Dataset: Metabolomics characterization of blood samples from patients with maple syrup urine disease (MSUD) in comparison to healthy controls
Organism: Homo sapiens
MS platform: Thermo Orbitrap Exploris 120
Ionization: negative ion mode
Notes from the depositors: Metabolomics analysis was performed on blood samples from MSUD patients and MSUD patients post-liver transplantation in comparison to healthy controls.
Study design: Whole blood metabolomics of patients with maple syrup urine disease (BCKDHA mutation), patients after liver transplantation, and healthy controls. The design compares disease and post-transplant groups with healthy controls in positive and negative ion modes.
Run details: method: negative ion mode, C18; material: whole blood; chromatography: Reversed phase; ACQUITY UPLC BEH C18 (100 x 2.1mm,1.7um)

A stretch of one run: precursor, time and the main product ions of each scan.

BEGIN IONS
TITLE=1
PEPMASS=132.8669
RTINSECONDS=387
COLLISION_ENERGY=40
115.920 100
99.925 33
132.867 29
100.933 18
116.920 13
97.930 4
117.919 3
118.900 3
101.933 3
END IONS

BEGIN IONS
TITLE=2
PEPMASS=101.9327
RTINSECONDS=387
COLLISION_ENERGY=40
101.934 100
100.925 30
END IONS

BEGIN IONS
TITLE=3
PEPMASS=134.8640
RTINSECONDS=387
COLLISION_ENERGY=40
99.925 100
END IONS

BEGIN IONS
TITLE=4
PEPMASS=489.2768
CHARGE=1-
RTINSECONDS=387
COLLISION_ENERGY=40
283.110 100
284.113 13
267.078 6
489.273 6
268.087 5
160.843 2
78.958 2
283.035 2
END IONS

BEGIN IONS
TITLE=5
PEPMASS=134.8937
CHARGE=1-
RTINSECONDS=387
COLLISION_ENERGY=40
134.894 100
99.925 4
END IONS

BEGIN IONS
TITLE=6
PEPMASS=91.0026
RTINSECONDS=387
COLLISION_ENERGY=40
53.141 100
75.867 92
77.524 90
END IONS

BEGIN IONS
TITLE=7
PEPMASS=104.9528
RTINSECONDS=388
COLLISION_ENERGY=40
50.130 100
58.620 98
68.494 98
58.264 88
END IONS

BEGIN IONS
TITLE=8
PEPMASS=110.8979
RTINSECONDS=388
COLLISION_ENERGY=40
68.995 100
110.898 78
65.261 30
END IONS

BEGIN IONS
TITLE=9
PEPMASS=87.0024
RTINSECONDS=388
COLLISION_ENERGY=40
87.002 100
76.862 2
END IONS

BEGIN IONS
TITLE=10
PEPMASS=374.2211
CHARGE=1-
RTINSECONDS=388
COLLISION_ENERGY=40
374.221 100
61.987 46
300.188 45
115.030 41
END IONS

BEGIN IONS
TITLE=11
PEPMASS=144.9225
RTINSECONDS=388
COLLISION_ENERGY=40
61.987 100
115.920 2
100.932 2
END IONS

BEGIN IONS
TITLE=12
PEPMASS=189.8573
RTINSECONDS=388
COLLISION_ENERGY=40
143.864 100
61.987 18
161.876 13
145.861 12
189.857 10
144.864 3
102.947 2
END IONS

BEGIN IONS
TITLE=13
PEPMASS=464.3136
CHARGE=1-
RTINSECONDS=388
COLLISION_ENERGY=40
464.314 100
78.958 82
196.038 26
267.270 25
140.011 24
152.994 5
160.840 4
268.273 4
212.005 4
303.058 4
END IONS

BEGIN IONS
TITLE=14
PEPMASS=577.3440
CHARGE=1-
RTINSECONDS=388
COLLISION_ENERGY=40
277.123 100
61.987 40
146.081 34
577.343 20
216.147 18
303.086 18
92.926 17
94.923 14
217.120 13
268.801 12
END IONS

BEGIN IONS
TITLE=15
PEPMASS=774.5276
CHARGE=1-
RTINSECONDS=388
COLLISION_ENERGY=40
253.217 100
714.510 45
281.250 35
774.534 20
282.251 20
715.519 20
78.958 13
254.221 10
279.230 6
227.199 6
END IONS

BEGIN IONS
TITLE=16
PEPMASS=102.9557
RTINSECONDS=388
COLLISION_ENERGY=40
74.961 100
71.000 99
END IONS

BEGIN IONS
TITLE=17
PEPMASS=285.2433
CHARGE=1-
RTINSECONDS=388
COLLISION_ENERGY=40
285.243 100
239.238 55
92.927 36
94.924 31
240.241 9
152.882 6
237.222 4
210.841 4
150.887 4
264.140 2
END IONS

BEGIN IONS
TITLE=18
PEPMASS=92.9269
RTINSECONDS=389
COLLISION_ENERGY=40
92.927 100
END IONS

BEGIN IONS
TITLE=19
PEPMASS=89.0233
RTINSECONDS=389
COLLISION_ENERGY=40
89.023 100
71.013 3
87.008 3
59.052 2
52.042 1
END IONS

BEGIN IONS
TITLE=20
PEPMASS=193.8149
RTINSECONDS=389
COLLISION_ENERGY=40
160.841 100
158.846 10
193.815 4
END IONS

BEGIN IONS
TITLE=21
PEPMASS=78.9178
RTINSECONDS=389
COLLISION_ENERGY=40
78.918 100
78.940 1
78.958 1
END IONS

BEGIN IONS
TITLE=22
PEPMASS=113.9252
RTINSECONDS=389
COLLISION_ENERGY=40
99.925 100
113.925 34
97.930 10
END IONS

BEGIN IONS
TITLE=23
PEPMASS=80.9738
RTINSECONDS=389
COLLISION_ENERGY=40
80.916 100
END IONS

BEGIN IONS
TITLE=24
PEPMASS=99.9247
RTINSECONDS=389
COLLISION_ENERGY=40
99.925 100
83.930 1
END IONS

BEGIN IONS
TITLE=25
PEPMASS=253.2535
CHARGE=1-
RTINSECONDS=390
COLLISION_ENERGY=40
253.255 100
61.987 5
251.236 4
119.946 3
55.018 2
239.234 2
68.914 1
END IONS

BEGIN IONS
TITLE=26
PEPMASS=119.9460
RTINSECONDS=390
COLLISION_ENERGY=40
61.987 100
119.946 4
END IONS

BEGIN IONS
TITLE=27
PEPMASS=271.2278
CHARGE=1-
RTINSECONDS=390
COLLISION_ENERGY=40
271.228 100
225.222 55
226.225 8
94.924 6
223.206 4
92.927 3
225.263 1
96.921 1
253.216 1
END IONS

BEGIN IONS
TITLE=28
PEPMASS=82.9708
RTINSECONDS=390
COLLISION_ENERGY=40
75.314 100
77.509 83
58.571 82
56.831 80
78.772 80
59.136 79
63.864 77
75.339 76
56.490 75
78.982 73
END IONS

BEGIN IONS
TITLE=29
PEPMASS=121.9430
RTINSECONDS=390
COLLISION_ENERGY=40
61.987 100
121.943 5
63.992 3
END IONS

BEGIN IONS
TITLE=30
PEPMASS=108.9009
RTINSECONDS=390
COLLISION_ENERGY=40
108.901 100
60.372 26
END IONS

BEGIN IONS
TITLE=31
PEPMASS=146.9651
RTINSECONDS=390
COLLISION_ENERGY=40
61.987 100
END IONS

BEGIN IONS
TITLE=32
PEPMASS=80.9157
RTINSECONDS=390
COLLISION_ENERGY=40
80.916 100
END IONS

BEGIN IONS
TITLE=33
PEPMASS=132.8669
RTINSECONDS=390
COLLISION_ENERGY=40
115.920 100
99.925 36
132.867 29
100.933 17
116.920 14
97.931 3
118.901 3
101.933 3
117.919 2
END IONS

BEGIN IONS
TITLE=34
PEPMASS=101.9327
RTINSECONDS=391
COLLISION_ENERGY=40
101.934 100
100.925 31
END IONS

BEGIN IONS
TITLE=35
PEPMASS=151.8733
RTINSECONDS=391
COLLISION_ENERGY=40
151.873 100
94.924 57
92.927 29
118.899 8
120.895 4
99.034 3
80.061 2
END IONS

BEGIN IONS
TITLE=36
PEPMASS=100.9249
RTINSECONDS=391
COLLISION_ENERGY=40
83.929 100
END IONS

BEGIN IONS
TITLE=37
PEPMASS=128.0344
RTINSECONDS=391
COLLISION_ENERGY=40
61.987 100
128.034 60
88.039 8
END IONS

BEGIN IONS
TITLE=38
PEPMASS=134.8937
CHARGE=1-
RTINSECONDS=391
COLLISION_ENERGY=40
134.894 100
99.925 4
END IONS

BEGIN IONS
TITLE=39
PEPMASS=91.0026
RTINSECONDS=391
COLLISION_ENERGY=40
74.962 100
69.621 90
END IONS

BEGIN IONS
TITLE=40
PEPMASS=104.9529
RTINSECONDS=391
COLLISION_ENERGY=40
80.070 100
86.900 99
87.043 95
54.080 93
62.901 91
55.071 86
76.957 86
102.865 84
83.906 79
57.026 77
END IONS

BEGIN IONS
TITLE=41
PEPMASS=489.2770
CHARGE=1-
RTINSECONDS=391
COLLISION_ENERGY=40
283.110 100
284.113 14
267.080 5
268.087 5
END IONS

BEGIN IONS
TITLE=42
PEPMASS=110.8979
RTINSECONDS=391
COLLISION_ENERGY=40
68.995 100
110.898 93
84.454 26
END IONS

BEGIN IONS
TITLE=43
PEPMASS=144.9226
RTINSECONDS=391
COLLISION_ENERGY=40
61.987 100
END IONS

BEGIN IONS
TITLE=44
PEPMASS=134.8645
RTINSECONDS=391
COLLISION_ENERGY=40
99.925 100
END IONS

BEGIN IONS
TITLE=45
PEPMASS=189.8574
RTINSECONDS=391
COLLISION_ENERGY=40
143.864 100
61.987 21
145.861 13
161.875 11
189.858 11
132.922 2
END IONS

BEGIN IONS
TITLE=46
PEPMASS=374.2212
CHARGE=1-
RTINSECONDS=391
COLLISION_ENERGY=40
303.095 100
99.925 55
61.987 43
374.226 42
118.899 33
346.883 26
72.087 24
58.954 23
END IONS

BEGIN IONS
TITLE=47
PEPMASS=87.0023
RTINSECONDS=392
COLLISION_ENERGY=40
87.002 100
59.066 1
81.581 1
END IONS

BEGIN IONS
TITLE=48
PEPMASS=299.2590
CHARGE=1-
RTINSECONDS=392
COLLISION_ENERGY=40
299.259 100
253.254 51
254.257 8
92.927 3
251.238 3
94.924 1
281.247 1
END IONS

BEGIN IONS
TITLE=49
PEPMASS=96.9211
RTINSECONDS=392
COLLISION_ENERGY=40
96.921 100
78.958 26
END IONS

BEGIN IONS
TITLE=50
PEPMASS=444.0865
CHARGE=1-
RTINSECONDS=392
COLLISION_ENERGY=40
162.838 100
444.087 52
164.835 8
303.111 8
119.946 7
92.927 6
94.924 5
212.787 5
160.841 3
162.864 2
END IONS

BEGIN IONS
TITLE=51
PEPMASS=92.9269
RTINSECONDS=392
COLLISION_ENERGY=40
92.927 100
END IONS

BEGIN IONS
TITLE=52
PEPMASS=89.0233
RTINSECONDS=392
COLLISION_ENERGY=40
89.023 100
87.007 2
71.013 2
80.161 2
66.342 1
END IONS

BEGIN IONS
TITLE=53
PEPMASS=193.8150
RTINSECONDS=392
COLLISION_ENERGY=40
160.841 100
158.846 10
193.815 4
END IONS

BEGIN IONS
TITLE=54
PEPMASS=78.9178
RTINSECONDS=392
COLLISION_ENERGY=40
78.918 100
78.958 1
END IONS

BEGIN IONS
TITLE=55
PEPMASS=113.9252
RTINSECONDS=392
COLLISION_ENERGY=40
99.925 100
113.925 33
97.930 10
END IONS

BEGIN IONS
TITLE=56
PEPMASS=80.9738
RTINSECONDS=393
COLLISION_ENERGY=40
80.916 100
80.939 1
END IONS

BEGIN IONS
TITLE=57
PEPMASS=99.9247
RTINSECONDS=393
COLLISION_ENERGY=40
99.925 100
83.930 1
END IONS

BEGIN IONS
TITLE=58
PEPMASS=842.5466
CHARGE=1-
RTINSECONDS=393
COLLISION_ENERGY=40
61.987 100
303.234 72
792.551 65
281.249 64
793.552 32
78.958 20
304.238 10
282.250 9
303.107 8
80.075 7
END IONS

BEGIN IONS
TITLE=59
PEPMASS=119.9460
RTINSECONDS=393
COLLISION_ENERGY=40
61.987 100
119.946 3
END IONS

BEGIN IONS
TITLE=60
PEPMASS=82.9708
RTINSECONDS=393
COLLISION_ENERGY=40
56.210 100
END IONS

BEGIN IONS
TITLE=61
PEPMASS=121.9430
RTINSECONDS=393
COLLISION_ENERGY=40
61.987 100
121.943 4
63.991 3
END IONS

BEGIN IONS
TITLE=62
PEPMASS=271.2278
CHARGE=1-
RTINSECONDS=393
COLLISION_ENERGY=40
271.228 100
225.222 56
94.924 12
226.225 7
92.927 5
96.921 3
223.208 3
152.882 3
154.879 2
253.217 2
END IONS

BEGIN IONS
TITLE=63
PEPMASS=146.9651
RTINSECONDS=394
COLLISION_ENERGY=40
61.987 100
END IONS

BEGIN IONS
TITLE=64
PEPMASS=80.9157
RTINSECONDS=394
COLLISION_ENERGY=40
80.916 100
80.938 1
END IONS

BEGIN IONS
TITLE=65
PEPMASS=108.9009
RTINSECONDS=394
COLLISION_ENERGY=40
108.901 100
88.625 16
101.996 16
52.094 15
END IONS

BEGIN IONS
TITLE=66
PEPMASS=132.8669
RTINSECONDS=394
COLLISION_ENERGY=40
115.920 100
132.867 33
99.925 28
100.933 16
116.920 15
117.919 2
97.930 2
101.933 2
END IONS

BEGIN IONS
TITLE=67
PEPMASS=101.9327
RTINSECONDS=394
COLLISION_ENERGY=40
101.934 100
74.961 12
61.987 9
END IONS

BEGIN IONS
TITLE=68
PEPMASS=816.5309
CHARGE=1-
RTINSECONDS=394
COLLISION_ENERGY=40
303.234 100
766.537 97
255.233 75
767.537 34
78.958 30
61.987 28
304.236 15
168.042 11
281.248 10
303.106 8
END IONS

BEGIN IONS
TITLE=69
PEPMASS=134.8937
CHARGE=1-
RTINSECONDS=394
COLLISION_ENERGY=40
134.894 100
99.925 4
61.987 1
END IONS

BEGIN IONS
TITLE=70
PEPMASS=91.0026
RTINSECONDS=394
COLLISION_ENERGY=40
91.027 100
END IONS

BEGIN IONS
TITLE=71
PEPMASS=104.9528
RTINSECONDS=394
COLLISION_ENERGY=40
58.062 100
84.317 89
END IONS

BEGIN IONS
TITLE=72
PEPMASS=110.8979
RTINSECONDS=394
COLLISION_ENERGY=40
110.898 100
68.994 77
END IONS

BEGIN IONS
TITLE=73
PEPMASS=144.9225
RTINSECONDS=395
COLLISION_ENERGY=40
61.987 100
END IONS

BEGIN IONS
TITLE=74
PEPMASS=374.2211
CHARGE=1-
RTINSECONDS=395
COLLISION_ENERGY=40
374.227 100
303.080 78
99.924 48
121.942 46
237.283 40
END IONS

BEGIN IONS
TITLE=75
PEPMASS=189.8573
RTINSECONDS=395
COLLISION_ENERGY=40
143.864 100
61.987 21
161.874 13
189.858 11
145.862 11
102.947 4
115.920 3
144.869 2
END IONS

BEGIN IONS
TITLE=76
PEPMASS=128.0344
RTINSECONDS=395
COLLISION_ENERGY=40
61.987 100
128.034 47
88.039 7
END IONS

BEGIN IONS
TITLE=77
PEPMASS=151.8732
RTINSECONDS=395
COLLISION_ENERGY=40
151.873 100
94.924 89
92.927 44
118.899 12
120.895 5
80.066 4
END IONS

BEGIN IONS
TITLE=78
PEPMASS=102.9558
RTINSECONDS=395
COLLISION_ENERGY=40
74.961 100
61.987 80
END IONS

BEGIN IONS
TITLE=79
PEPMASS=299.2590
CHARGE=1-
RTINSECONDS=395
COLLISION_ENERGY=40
299.259 100
253.254 53
92.927 13
254.257 8
94.924 5
251.237 3
158.063 2
217.114 2
71.930 2
END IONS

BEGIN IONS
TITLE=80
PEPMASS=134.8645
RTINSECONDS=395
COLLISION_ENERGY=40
99.925 100
61.987 19
END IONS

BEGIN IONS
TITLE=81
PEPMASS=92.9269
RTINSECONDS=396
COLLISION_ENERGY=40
92.927 100
END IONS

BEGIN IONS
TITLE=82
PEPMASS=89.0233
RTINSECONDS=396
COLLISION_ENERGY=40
89.023 100
60.339 2
80.891 2
53.110 1
57.345 1
END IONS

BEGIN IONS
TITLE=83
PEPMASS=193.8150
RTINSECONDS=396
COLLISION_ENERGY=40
160.841 100
158.846 11
193.815 5
END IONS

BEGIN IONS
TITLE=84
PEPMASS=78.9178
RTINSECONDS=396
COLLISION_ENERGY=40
78.918 100
78.939 1
78.958 1
78.896 1
END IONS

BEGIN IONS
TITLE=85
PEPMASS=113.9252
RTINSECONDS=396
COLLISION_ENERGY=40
99.925 100
113.925 34
97.930 10
END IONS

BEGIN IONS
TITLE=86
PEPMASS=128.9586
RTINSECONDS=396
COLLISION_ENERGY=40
61.987 100
113.925 37
98.937 6
88.039 6
END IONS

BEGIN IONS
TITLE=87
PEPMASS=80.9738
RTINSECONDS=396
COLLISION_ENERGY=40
80.916 100
END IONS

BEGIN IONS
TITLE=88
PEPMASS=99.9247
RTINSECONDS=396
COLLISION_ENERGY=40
99.925 100
99.948 2
99.895 1
END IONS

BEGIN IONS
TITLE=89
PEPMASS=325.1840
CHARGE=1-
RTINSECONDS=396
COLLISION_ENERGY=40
325.184 100
183.011 37
184.017 9
92.927 7
61.987 5
119.945 3
281.285 3
217.867 2
94.924 1
226.096 1
END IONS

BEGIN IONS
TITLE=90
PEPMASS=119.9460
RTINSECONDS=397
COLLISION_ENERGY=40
61.987 100
119.946 3
END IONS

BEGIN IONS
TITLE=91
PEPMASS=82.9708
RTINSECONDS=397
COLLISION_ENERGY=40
58.778 100
63.673 92
END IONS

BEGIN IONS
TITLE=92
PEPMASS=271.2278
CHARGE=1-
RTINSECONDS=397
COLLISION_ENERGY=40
271.228 100
225.222 55
94.924 9
226.225 8
223.206 4
92.927 4
96.921 2
152.882 2
154.879 1
253.217 1
END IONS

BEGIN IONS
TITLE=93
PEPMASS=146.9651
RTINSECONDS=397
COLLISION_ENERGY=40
61.987 100
END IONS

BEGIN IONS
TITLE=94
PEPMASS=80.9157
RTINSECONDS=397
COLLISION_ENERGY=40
80.916 100
80.937 1
END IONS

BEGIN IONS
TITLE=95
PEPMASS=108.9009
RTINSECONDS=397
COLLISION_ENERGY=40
108.901 100
74.386 22
106.628 20
END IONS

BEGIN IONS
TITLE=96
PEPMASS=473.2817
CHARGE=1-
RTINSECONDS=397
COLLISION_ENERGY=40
473.282 100
205.159 22
457.251 9
458.260 4
206.161 2
303.090 2
267.114 1
444.870 1
END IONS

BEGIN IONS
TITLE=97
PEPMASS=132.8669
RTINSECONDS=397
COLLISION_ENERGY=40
115.920 100
132.867 44
99.925 22
100.933 19
116.920 15
117.918 4
END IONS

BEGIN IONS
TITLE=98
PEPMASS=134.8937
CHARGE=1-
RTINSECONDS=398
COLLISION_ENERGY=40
134.894 100
99.925 4
61.987 1
END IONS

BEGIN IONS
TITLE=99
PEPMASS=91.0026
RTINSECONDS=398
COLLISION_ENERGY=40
63.352 100
56.884 95
88.878 87
END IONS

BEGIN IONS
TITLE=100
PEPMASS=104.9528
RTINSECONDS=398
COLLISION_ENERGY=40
69.004 100
68.089 97
75.101 94
70.027 92
71.077 89
88.982 89
70.019 84
104.955 82
83.946 81
80.039 77
END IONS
